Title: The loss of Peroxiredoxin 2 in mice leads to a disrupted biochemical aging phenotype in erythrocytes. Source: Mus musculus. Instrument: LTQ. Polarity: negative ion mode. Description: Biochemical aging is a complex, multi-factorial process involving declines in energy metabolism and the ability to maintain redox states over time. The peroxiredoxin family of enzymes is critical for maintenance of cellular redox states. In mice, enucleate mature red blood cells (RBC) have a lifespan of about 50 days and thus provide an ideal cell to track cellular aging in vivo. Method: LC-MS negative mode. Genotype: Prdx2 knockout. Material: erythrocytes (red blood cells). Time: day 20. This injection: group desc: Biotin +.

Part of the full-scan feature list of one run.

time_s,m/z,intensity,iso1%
292,432.9,2.0e3,-
292,448.6,1.9e3,-
292,322.8,1.6e3,-
292,389.1,1.5e3,-
292,556.2,1.4e3,-
292,445.4,1.4e3,-
293,204.1,2.6e3,-
293,249.1,2.5e3,-
293,351.6,1.6e3,-
293,406.7,1.5e3,-
293,475.6,1.4e3,-
293,564.4,1.4e3,-
293,543.7,1.4e3,-
293,516.2,3.2e3,-
293,467.3,2.0e3,-
293,571.8,1.9e3,-
293,429.0,1.6e3,-
293,553.5,1.5e3,-
293,628.0,1.5e3,-
293,804.3,1.3e3,-
294,328.7,4.7e3,-
294,476.8,1.4e3,-
294,326.5,3.7e3,-
294,477.7,2.1e3,-
294,522.6,2.0e3,-
294,425.3,2.0e3,-
294,415.7,1.9e3,-
294,677.5,1.7e3,-
294,324.4,1.6e3,-
294,368.8,1.5e3,-
294,744.4,1.3e3,-
294,263.0,2.6e3,-
294,456.8,2.4e3,-
294,431.2,1.9e3,-
294,484.0,1.9e3,-
294,685.3,1.4e3,-
294,681.6,1.4e3,-
295,325.3,6.6e3,-
295,395.3,5.3e3,-
295,352.3,4.1e3,-
